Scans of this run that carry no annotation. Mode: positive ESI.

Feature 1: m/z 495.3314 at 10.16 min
m/z (Th) & rel_int [%] \\
90.969 & 39 \\
158.959 & 83 \\
226.953 & 100 \\
242.278 & 81 \\
254.975 & 67 \\
270.313 & 42 \\
271.893 & 43 \\
286.977 & 46 \\
316.794 & 46 \\
326.093 & 49 \\
361.792 & 45 \\
363.786 & 44 \\
364.971 & 47 \\
381.812 & 44 \\
413.263 & 52 \\
432.808 & 45 \\
476.315 & 44 \\
492.550 & 43 \\

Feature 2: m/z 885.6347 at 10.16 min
m/z (Th) & rel_int [%] \\
158.963 & 4 \\
226.948 & 5 \\
302.136 & 4 \\
366.056 & 3 \\
413.263 & 37 \\
414.268 & 11 \\
415.264 & 3 \\
430.917 & 5 \\
492.540 & 2 \\
494.563 & 35 \\
495.298 & 100 \\
495.569 & 11 \\
496.301 & 37 \\
496.567 & 5 \\
497.303 & 9 \\
498.894 & 3 \\
542.220 & 2 \\

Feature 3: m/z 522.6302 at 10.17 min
m/z (Th) & rel_int [%] \\
134.120 & 25 \\
136.110 & 32 \\
137.126 & 27 \\
184.885 & 24 \\
226.949 & 25 \\
249.151 & 26 \\
270.310 & 25 \\
320.861 & 44 \\
374.169 & 31 \\
388.850 & 25 \\
413.266 & 54 \\
452.386 & 27 \\
459.350 & 25 \\
475.330 & 34 \\
479.202 & 29 \\
488.454 & 25 \\
519.824 & 32 \\
520.581 & 100 \\

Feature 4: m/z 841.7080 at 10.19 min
m/z (Th) & rel_int [%] \\
226.949 & 46 \\
260.885 & 9 \\
301.139 & 15 \\
302.142 & 7 \\
362.925 & 7 \\
413.264 & 92 \\
414.264 & 50 \\
415.272 & 14 \\
451.373 & 100 \\
452.379 & 17 \\
452.436 & 7 \\
453.388 & 13 \\
455.284 & 7 \\
455.321 & 10 \\
480.185 & 8 \\
509.585 & 7 \\
702.857 & 16 \\
838.504 & 8 \\

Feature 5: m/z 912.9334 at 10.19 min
m/z (Th) & rel_int [%] \\
226.952 & 11 \\
252.882 & 8 \\
265.973 & 7 \\
277.243 & 7 \\
309.136 & 9 \\
336.920 & 8 \\
382.820 & 7 \\
413.252 & 10 \\
452.089 & 7 \\
522.537 & 8 \\
522.597 & 100 \\
522.662 & 7 \\
523.597 & 48 \\
524.599 & 21 \\
566.057 & 7 \\
779.132 & 7 \\
798.264 & 7 \\
848.667 & 7 \\

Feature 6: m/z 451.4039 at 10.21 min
m/z (Th) & rel_int [%] \\
224.122 & 7 \\
252.875 & 7 \\
254.854 & 6 \\
262.018 & 7 \\
287.219 & 7 \\
301.143 & 8 \\
312.828 & 7 \\
313.289 & 7 \\
346.248 & 6 \\
376.332 & 8 \\
381.322 & 7 \\
384.180 & 7 \\
394.207 & 9 \\
403.321 & 10 \\
413.265 & 100 \\
448.470 & 7 \\
449.158 & 7 \\
449.314 & 6 \\

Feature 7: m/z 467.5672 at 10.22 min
m/z (Th) & rel_int [%] \\
175.133 & 74 \\
184.889 & 57 \\
197.078 & 47 \\
214.245 & 48 \\
242.288 & 94 \\
265.957 & 92 \\
270.314 & 56 \\
325.076 & 56 \\
331.234 & 49 \\
332.809 & 45 \\
355.250 & 47 \\
424.931 & 43 \\
426.331 & 66 \\
426.968 & 50 \\
464.359 & 92 \\
465.234 & 45 \\
465.352 & 100 \\
465.403 & 57 \\

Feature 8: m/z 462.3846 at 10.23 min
m/z (Th) & rel_int [%] \\
226.951 & 65 \\
278.812 & 39 \\
359.209 & 37 \\
364.386 & 38 \\
365.123 & 34 \\
372.308 & 36 \\
379.272 & 34 \\
380.350 & 100 \\
381.354 & 39 \\
393.200 & 53 \\
394.207 & 33 \\
402.332 & 78 \\
426.754 & 40 \\
428.738 & 50 \\
446.911 & 39 \\
456.743 & 33 \\
460.260 & 37 \\
460.511 & 39 \\

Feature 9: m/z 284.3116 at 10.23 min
m/z (Th) & rel_int [%] \\
171.089 & 56 \\
190.031 & 76 \\
199.022 & 74 \\
215.062 & 85 \\
223.062 & 63 \\
262.885 & 63 \\
266.278 & 100 \\
282.142 & 63 \\

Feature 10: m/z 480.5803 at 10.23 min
m/z (Th) & rel_int [%] \\
128.955 & 41 \\
144.995 & 38 \\
226.946 & 53 \\
228.267 & 47 \\
242.281 & 40 \\
379.233 & 56 \\
393.204 & 39 \\
394.255 & 50 \\
413.274 & 47 \\
438.211 & 45 \\
441.298 & 59 \\
461.182 & 42 \\
475.785 & 53 \\
477.232 & 45 \\
478.158 & 48 \\
478.280 & 39 \\
478.319 & 100 \\

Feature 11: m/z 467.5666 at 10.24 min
m/z (Th) & rel_int [%] \\
129.052 & 52 \\
173.037 & 59 \\
184.890 & 49 \\
226.961 & 61 \\
227.030 & 46 \\
264.210 & 44 \\
265.965 & 100 \\
283.089 & 52 \\
286.023 & 45 \\
317.144 & 60 \\
320.859 & 44 \\
330.832 & 43 \\
330.922 & 43 \\
332.811 & 52 \\
378.908 & 60 \\
426.166 & 44 \\
464.361 & 70 \\
465.264 & 46 \\

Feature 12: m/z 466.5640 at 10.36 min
m/z (Th) & rel_int [%] \\
173.090 & 100 \\
211.102 & 64 \\
226.949 & 80 \\
242.283 & 90 \\
261.902 & 76 \\
262.918 & 68 \\
271.310 & 73 \\
285.926 & 68 \\
305.146 & 69 \\
320.870 & 86 \\
427.269 & 76 \\
440.749 & 73 \\
443.163 & 66 \\
446.874 & 92 \\
463.292 & 93 \\
463.791 & 75 \\
464.287 & 63 \\
464.656 & 81 \\

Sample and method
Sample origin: Cyanobacteria
Acquired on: maXis
Preparation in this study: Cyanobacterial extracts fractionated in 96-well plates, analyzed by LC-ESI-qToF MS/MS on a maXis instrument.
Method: LC-ESI-qToF MS/MS, maXis
Title: Cyanobacteria
